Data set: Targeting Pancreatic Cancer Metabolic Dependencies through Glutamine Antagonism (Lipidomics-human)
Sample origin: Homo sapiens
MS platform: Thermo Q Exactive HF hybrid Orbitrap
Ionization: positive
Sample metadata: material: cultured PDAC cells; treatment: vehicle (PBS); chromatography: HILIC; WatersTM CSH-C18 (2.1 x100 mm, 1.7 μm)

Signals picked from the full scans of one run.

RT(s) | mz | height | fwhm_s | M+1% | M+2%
8 | 121.4802 | 5.9e4 | 8 | - | -
8 | 77.7504 | 4.6e4 | 9 | - | -
8 | 121.5024 | 4.2e4 | 13 | - | -
8 | 121.5252 | 4.0e4 | 6 | - | -
8 | 77.7726 | 3.8e4 | 16 | - | -
8 | 77.7842 | 3.2e4 | 9 | - | -
8 | 121.5455 | 2.4e4 | 35 | - | -
8 | 486.0187 | 1.9e4 | 9 | - | -
8 | 77.7732 | 1.9e4 | 9 | - | -
9 | 136.0483 | 1.4e5 | 8 | - | -
9 | 110.0716 | 1.2e5 | 8 | - | -
9 | 115.0634 | 1.0e5 | 12 | - | -
9 | 70.0659 | 8.3e4 | 9 | - | -
9 | 120.0810 | 6.8e4 | 21 | - | -
9 | 122.0846 | 6.3e4 | 8 | - | -
9 | 151.0326 | 4.5e4 | 8 | - | -
9 | 684.2015 | 4.3e4 | 9 | - | -
9 | 282.1906 | 3.6e4 | 8 | - | -
9 | 610.1830 | 3.1e4 | 8 | - | -
9 | 117.1025 | 3.0e4 | 13 | - | -
9 | 100.0510 | 2.5e4 | 10 | - | -
9 | 77.7495 | 2.3e4 | 10 | - | -
11 | 172.1526 | 7.5e4 | 13 | - | -
11 | 112.0622 | 3.4e4 | 13 | - | -
11 | 121.4787 | 3.3e4 | 15 | - | -
11 | 124.0759 | 3.0e4 | 10 | - | -
11 | 183.0047 | 2.9e4 | 17 | - | -
11 | 165.1124 | 2.5e4 | 12 | - | -
11 | 139.0865 | 1.9e4 | 16 | - | -
11 | 121.5000 | 1.9e4 | 27 | - | -
13 | 114.0886 | 1.2e5 | 9 | - | -
13 | 114.0450 | 1.0e5 | 14 | - | -
13 | 166.0976 | 9.4e4 | 151 | - | -
13 | 125.0824 | 9.2e4 | 149 | - | -
13 | 167.0129 | 6.0e4 | 15 | - | -
13 | 89.0604 | 5.2e4 | 127 | - | -
13 | 364.2685 | 3.0e4 | 37 | - | -
15 | 100.0762 | 1.8e5 | 27 | 4 | -
15 | 123.0555 | 1.7e5 | 21 | - | -
15 | 111.0557 | 1.1e5 | 129 | - | -
15 | 136.0217 | 6.9e4 | 20 | - | -
15 | 186.1854 | 6.8e4 | 20 | - | -
15 | 89.0716 | 2.5e4 | 24 | - | -
15 | 168.1233 | 2.3e4 | 23 | - | -
15 | 97.0402 | 2.2e4 | 27 | - | -
15 | 112.0761 | 2.1e4 | 29 | - | -
16 | 102.0918 | 1.2e5 | 23 | - | -
16 | 170.0966 | 3.1e4 | 31 | - | -
16 | 347.2422 | 2.9e4 | 126 | - | -
16 | 77.7490 | 2.2e4 | 15 | - | -
17 | 144.9505 | 2.4e4 | 33 | - | -
19 | 163.1329 | 1.5e5 | 29 | 5 | -
19 | 86.0607 | 1.1e5 | 103 | - | -
20 | 121.5232 | 3.2e4 | 31 | - | -
22 | 135.1017 | 4.9e4 | 29 | - | -
22 | 107.0707 | 3.1e4 | 27 | - | -
23 | 123.0807 | 1.9e4 | 124 | - | -
24 | 129.0661 | 3.2e4 | 130 | - | -
24 | 213.1597 | 2.5e4 | 25 | - | -
26 | 173.0810 | 2.6e4 | 30 | - | -
26 | 77.7718 | 2.3e4 | 15 | - | -
27 | 217.1073 | 8.2e4 | 43 | 12 | -
27 | 142.0864 | 2.4e4 | 124 | - | -
27 | 84.0451 | 2.2e4 | 122 | - | -
28 | 136.9499 | 3.4e4 | 123 | - | -
31 | 212.0390 | 2.5e4 | 26 | - | -
31 | 121.5239 | 2.4e4 | 9 | - | -
32 | 121.4795 | 2.6e4 | 15 | - | -
35 | 202.9216 | 8.3e4 | 123 | - | -
36 | 155.0703 | 2.1e4 | 94 | - | -
38 | 212.0331 | 2.4e4 | 118 | - | -
38 | 77.7498 | 2.2e4 | 8 | - | -
38 | 160.0970 | 1.9e4 | 127 | - | -
42 | 121.4778 | 2.3e4 | 9 | - | -
43 | 121.5010 | 2.4e4 | 44 | - | -
43 | 120.9725 | 1.9e4 | 113 | - | -
46 | 261.1207 | 3.8e4 | 113 | - | -
46 | 77.7719 | 2.2e4 | 21 | - | -
47 | 172.1335 | 2.0e4 | 27 | - | -
48 | 145.0136 | 2.5e4 | 27 | - | -
50 | 234.9177 | 3.0e4 | 125 | - | -
50 | 173.0809 | 2.1e4 | 11 | - | -
52 | 122.0715 | 4.6e4 | 35 | - | -
52 | 137.0823 | 2.3e4 | 13 | - | -
52 | 121.5234 | 2.2e4 | 8 | - | -
52 | 149.0824 | 2.0e4 | 89 | - | -
54 | 121.4791 | 2.7e4 | 14 | - | -
55 | 77.7497 | 2.0e4 | 16 | - | -
56 | 122.0066 | 2.2e4 | 115 | - | -
58 | 112.0509 | 1.3e5 | 130 | - | -
58 | 144.9507 | 3.0e4 | 23 | - | -
58 | 173.0809 | 2.4e4 | 10 | - | -
59 | 130.0501 | 1.9e4 | 42 | - | -
63 | 121.4803 | 2.6e4 | 12 | - | -
64 | 121.5243 | 2.6e4 | 16 | - | -
64 | 268.8930 | 2.5e4 | 117 | - | -
66 | 145.0135 | 3.2e4 | 47 | - | -
69 | 121.4811 | 2.6e4 | 16 | - | -
70 | 212.0406 | 3.0e4 | 38 | - | -
70 | 114.0451 | 2.0e4 | 31 | - | -
71 | 98.0718 | 1.4e5 | 11 | - | -
71 | 101.0714 | 4.2e4 | 5 | - | -
73 | 226.1801 | 3.4e4 | 128 | - | -
73 | 172.1333 | 2.4e4 | 127 | - | -
74 | 206.0248 | 2.4e4 | 101 | - | -
75 | 112.0873 | 7.3e4 | 130 | - | -
75 | 167.0929 | 1.9e4 | 72 | - | -
77 | 121.4824 | 2.5e4 | 23 | - | -
78 | 212.1497 | 2.9e4 | 33 | - | -
78 | 121.5262 | 2.6e4 | 27 | - | -
78 | 128.0821 | 1.9e4 | 46 | - | -
79 | 103.1316 | 2.4e4 | 74 | - | -
83 | 173.0809 | 1.9e4 | 11 | - | -
85 | 81.0454 | 6.8e4 | 148 | - | -
85 | 215.2230 | 4.1e4 | 124 | - | -
85 | 124.0414 | 2.8e4 | 73 | - | -
85 | 145.0144 | 2.6e4 | 12 | - | -
86 | 77.7747 | 2.1e4 | 15 | - | -
86 | 77.7522 | 2.1e4 | 14 | - | -
88 | 84.0563 | 5.7e4 | 6 | - | -
88 | 73.0768 | 4.9e4 | 76 | - | -
88 | 140.0820 | 4.6e4 | 6 | - | -
92 | 91.0297 | 5.5e4 | 120 | - | -
92 | 121.4837 | 2.6e4 | 19 | - | -
95 | 168.9462 | 2.3e4 | 125 | - | -
96 | 197.0599 | 9.3e4 | 83 | - | -
96 | 207.1242 | 3.4e4 | 129 | - | -
97 | 155.1544 | 1.2e5 | 105 | - | -
97 | 94.0657 | 1.1e5 | 111 | - | -
97 | 199.1694 | 2.2e4 | 118 | - | -
99 | 99.0922 | 9.7e4 | 87 | - | -
99 | 125.1075 | 9.0e4 | 103 | - | -
99 | 85.0767 | 8.8e4 | 107 | - | -
99 | 139.1231 | 5.3e4 | 98 | - | -
99 | 199.0754 | 2.9e4 | 76 | - | -
100 | 177.1122 | 2.6e4 | 127 | - | -
101 | 204.2265 | 2.3e4 | 113 | - | -
103 | 75.1006 | 2.7e4 | 66 | - | -
103 | 77.7512 | 2.2e4 | 8 | - | -
103 | 214.1801 | 2.0e4 | 118 | - | -
104 | 125.9538 | 3.9e4 | 111 | - | -
110 | 144.9514 | 2.7e4 | 8 | - | -
112 | 145.0138 | 3.1e4 | 16 | - | -
112 | 79.0424 | 2.0e4 | 106 | - | -
114 | 77.7516 | 2.1e4 | 4 | - | -
115 | 212.1503 | 3.4e4 | 26 | - | -
116 | 129.1388 | 4.4e4 | 123 | - | -
119 | 144.9277 | 8.4e4 | 125 | - | -
119 | 141.0510 | 3.9e4 | 119 | - | -
121 | 166.9802 | 1.2e5 | 123 | - | -
121 | 96.9579 | 3.9e4 | 113 | - | -
121 | 124.0414 | 3.2e4 | 51 | - | -
122 | 162.9292 | 6.1e4 | 113 | - | -
122 | 127.0729 | 5.2e4 | 130 | - | -
122 | 186.9442 | 3.4e4 | 122 | - | -
123 | 158.1541 | 6.6e4 | 142 | - | -
125 | 121.9582 | 1.2e5 | 114 | - | -
125 | 123.9550 | 6.4e4 | 113 | 12 | -
125 | 165.9825 | 2.2e4 | 110 | - | -
127 | 125.0381 | 3.5e4 | 122 | - | -
127 | 212.0388 | 3.5e4 | 18 | - | -
129 | 233.9148 | 1.1e5 | 93 | - | -
129 | 103.9558 | 7.6e4 | 118 | - | -
129 | 217.1044 | 3.6e4 | 83 | - | -
129 | 146.1653 | 3.0e4 | 40 | - | -
130 | 235.9130 | 8.4e4 | 98 | - | -
130 | 227.1753 | 1.9e4 | 129 | - | -
131 | 77.7488 | 2.1e4 | 4 | - | -
133 | 284.1964 | 4.6e4 | 26 | - | -
133 | 193.0949 | 3.6e4 | 19 | - | -
133 | 375.2136 | 3.2e4 | 45 | - | -
133 | 144.9513 | 2.8e4 | 7 | - | -
134 | 212.0404 | 5.1e4 | 14 | - | -
134 | 193.1337 | 3.9e4 | 120 | - | -
134 | 145.0141 | 2.8e4 | 11 | - | -
135 | 194.0846 | 1.3e5 | 31 | - | -
135 | 212.1515 | 5.7e4 | 8 | - | -
138 | 547.4710 | 8.1e4 | 16 | 36 | -
138 | 212.0387 | 5.7e4 | 9 | - | -
138 | 792.5730 | 5.1e4 | 7 | 48 | -
138 | 766.5582 | 4.9e4 | 10 | - | -
140 | 369.3516 | 1.8e5 | 10 | - | -
140 | 638.5710 | 1.7e5 | 15 | - | -
140 | 337.2733 | 9.8e4 | 9 | - | -
140 | 904.5899 | 7.1e4 | 11 | 63 | -
140 | 648.6275 | 6.5e4 | 7 | - | -
140 | 336.2600 | 5.7e4 | 11 | - | -
140 | 365.3046 | 4.1e4 | 7 | - | -
140 | 383.2172 | 3.3e4 | 10 | - | -
140 | 363.2884 | 3.2e4 | 7 | - | -
140 | 887.5624 | 2.6e4 | 6 | - | -
141 | 627.5336 | 1.5e5 | 15 | 44 | -
141 | 790.5576 | 1.2e5 | 15 | 48 | -
141 | 285.2419 | 1.2e5 | 17 | - | -
141 | 625.5175 | 1.0e5 | 11 | - | -
141 | 788.5426 | 1.0e5 | 27 | - | -
141 | 157.1700 | 9.7e4 | 68 | - | -
141 | 882.6040 | 7.8e4 | 13 | - | -
141 | 121.5235 | 6.8e4 | 10 | - | -
141 | 412.3052 | 6.4e4 | 15 | - | -
